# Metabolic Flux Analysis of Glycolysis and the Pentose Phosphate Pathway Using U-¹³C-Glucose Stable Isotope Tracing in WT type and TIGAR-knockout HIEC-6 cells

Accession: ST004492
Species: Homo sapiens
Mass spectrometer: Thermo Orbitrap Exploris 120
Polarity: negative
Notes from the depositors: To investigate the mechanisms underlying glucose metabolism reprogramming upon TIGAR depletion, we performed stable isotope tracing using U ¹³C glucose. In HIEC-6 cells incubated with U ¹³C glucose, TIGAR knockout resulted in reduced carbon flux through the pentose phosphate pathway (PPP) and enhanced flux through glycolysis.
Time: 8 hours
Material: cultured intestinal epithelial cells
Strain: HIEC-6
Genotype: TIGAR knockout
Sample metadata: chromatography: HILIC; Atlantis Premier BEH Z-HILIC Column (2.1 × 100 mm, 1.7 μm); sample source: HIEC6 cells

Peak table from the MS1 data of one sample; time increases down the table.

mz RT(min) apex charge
221.0307 4.36 6.2e5 1
100.0404 4.36 3.0e5 -
195.0614 4.36 3.0e5 -
249.0163 4.36 2.2e5 -
208.1190 4.36 2.8e5 -
190.9860 4.37 2.3e5 -
236.0880 4.37 1.7e5 -
833.9570 4.38 2.2e5 -
114.9341 4.38 1.8e5 -
196.9943 4.38 2.1e5 -
751.9535 4.38 2.1e5 -
235.9790 4.39 2.0e5 -
223.0283 4.40 6.0e5 1
236.9713 4.41 1.2e6 -
114.9493 4.41 2.8e5 -
669.9505 4.42 1.8e5 -
192.9114 4.43 2.7e5 -
201.0255 4.43 8.3e5 -
172.9579 4.43 4.7e5 -
118.9269 4.43 3.9e5 -
156.0278 4.44 1.3e6 -
236.9528 4.45 1.2e6 -
160.9355 4.45 7.4e5 -
218.9422 4.45 2.6e5 -
237.9528 4.45 1.7e5 -
754.0107 4.45 1.7e5 -
176.8953 4.45 5.5e5 -
100.9336 4.45 4.5e5 -
85.0043 4.45 3.5e5 -
648.0463 4.45 2.2e5 1
672.0075 4.45 2.2e5 1
221.0307 4.45 1.7e5 -
172.9579 4.46 1.5e6 -
320.0340 4.46 5.5e5 1
88.0404 4.46 5.0e5 -
402.0370 4.46 4.3e5 1
314.9302 4.46 4.2e5 1
178.9837 4.46 4.1e5 -
566.0432 4.46 2.9e5 1
484.0401 4.46 2.7e5 -
215.0649 4.46 2.3e5 -
156.9444 4.46 2.1e5 -
687.0182 4.46 1.9e5 -
663.0571 4.46 1.7e5 -
769.0214 4.46 1.7e5 -
127.0513 4.46 1.7e6 -
114.9341 4.46 8.8e5 -
171.0387 4.46 8.5e5 -
196.9943 4.46 6.9e5 -
192.9114 4.46 6.9e5 -
118.9269 4.46 4.8e5 -
89.0244 4.46 4.4e5 -
232.9247 4.46 4.2e5 -
238.0309 4.46 3.1e5 -
298.1296 4.46 2.4e5 1
335.0450 4.46 1.9e5 -
173.9575 4.46 1.8e5 -
204.9764 4.46 1.8e5 -
272.8832 4.47 1.3e6 -
109.0407 4.47 6.4e5 -
189.9656 4.47 3.5e5 -
250.9846 4.47 3.5e5 -
265.9955 4.47 3.0e5 -
273.8831 4.47 3.0e5 -
203.0285 4.47 2.7e5 -
83.0251 4.47 2.6e5 -
190.9634 4.47 2.4e5 -
237.0915 4.47 2.4e5 -
417.0479 4.47 2.4e5 -
208.9740 4.47 2.3e5 -
499.0510 4.47 2.3e5 -
581.0540 4.47 2.0e5 -
249.9867 4.47 2.0e5 -
177.9031 4.47 1.8e5 -
195.0510 4.47 1.5e6 -
139.0434 4.47 3.0e5 -
196.9026 4.47 2.5e5 -
428.0639 4.47 1.7e5 -
242.0758 4.47 1.7e6 1
286.1021 4.47 1.5e6 1
160.9355 4.47 1.1e6 -
88.0404 4.47 7.2e5 -
487.1781 4.47 3.6e5 -
413.0530 4.47 2.6e5 -
135.0299 4.47 2.2e5 -
179.0561 4.47 2.0e5 -
245.0432 4.48 1.6e6 1
167.0438 4.48 1.4e6 -
251.0633 4.48 3.7e5 -
332.0900 4.48 3.0e5 -
92.0345 4.48 2.4e5 -
309.0681 4.48 2.4e5 -
253.0864 4.48 2.2e5 -
277.0115 4.48 2.2e5 -
499.1011 4.48 2.1e5 -
499.2184 4.48 1.8e5 -
146.0589 4.48 1.1e6 -
258.9871 4.48 3.0e5 -
559.1222 4.48 2.7e5 -
276.0136 4.48 1.8e5 -
314.1102 4.49 9.5e5 -
295.1023 4.49 3.3e5 -
89.0244 4.49 3.0e5 -
335.0949 4.49 3.0e5 -
563.1671 4.49 1.0e6 -
731.2182 4.49 8.1e5 -
146.0681 4.49 3.0e5 -
515.1017 4.49 1.7e5 -
84.0455 4.50 1.4e6 -
125.0357 4.50 1.0e6 -
395.1160 4.50 7.5e5 1
245.9716 4.50 5.1e5 -
82.0298 4.50 5.1e5 -
99.0564 4.50 3.9e5 -
329.0871 4.50 3.1e5 -
98.0248 4.50 2.8e5 -
183.9864 4.50 2.4e5 -
313.9956 4.50 1.7e5 -
101.0720 4.50 1.7e6 -
146.0590 4.50 1.4e6 1
201.0710 4.50 1.3e6 1
494.1174 4.50 1.3e6 1
244.9740 4.50 1.3e6 1
99.9496 4.50 1.2e6 -
348.0485 4.50 9.7e5 1
262.0006 4.50 5.0e5 -
98.9392 4.50 3.1e5 -
228.0683 4.50 2.9e5 -
113.9263 4.50 2.8e5 -
665.1890 4.50 2.5e5 -
332.0198 4.50 2.3e5 -
102.9320 4.50 2.1e5 -
86.0247 4.50 1.8e5 -
203.0866 4.51 1.5e6 -
493.1198 4.51 7.0e5 -
347.0506 4.51 6.5e5 1
101.9338 4.51 5.8e5 -
164.9761 4.51 5.7e5 1
661.1711 4.51 5.2e5 -
99.9258 4.51 5.2e5 -
200.9973 4.51 4.4e5 -
132.9235 4.51 4.1e5 -
830.2206 4.51 4.1e5 1
183.9869 4.51 4.1e5 -
130.0874 4.51 3.6e5 -
998.2713 4.51 3.2e5 1
253.9875 4.51 3.2e5 -
997.2725 4.51 2.6e5 -
357.0489 4.51 2.3e5 -
331.0219 4.51 2.3e5 -
142.9443 4.51 1.9e5 -
495.1152 4.51 1.9e5 -
985.3170 4.51 8.0e5 1
662.1688 4.51 4.4e5 1
330.0242 4.51 4.3e5 -
829.2221 4.51 3.2e5 -
564.1705 4.51 2.0e5 -
833.2401 4.51 1.8e5 -
243.9761 4.52 1.2e6 1
732.2211 4.52 2.3e5 -
671.1968 4.52 1.9e5 -
707.1734 4.52 1.7e5 -
899.2691 4.52 4.9e5 -
516.0999 4.52 2.2e5 -
503.1461 4.52 2.1e5 -
559.1221 4.53 3.2e5 -
199.9863 4.53 2.8e5 -
813.2214 4.53 2.6e5 -
167.0438 4.53 1.3e6 1
322.1133 4.53 1.2e6 1
159.9392 4.53 5.5e5 -
477.1190 4.53 4.9e5 1
645.1701 4.53 4.6e5 -
142.9250 4.53 2.9e5 -
727.1733 4.53 2.6e5 1
585.1490 4.53 2.2e5 1
203.0205 4.54 5.5e5 -
499.1013 4.54 3.3e5 -
641.1254 4.54 2.6e5 1
261.0027 4.54 2.3e5 -
417.0981 4.54 2.2e5 -
98.9491 4.54 2.1e5 -
581.1042 4.54 2.0e5 -
205.0175 4.54 1.9e5 -
100.9336 4.54 6.9e5 -
114.9493 4.54 3.9e5 -
331.0500 4.54 2.8e5 -
249.0469 4.55 4.2e5 1
238.9128 4.55 2.7e5 -
160.9355 4.55 9.5e5 -
168.9894 4.55 3.2e5 -
473.0740 4.55 2.4e5 1
555.0772 4.55 2.3e5 1
413.0531 4.56 4.7e5 1
391.0711 4.56 3.0e5 -
495.0562 4.56 2.5e5 1
172.9579 4.56 2.3e5 -
577.0594 4.56 2.0e5 1
272.8832 4.56 4.0e5 -
176.8953 4.56 3.5e5 -
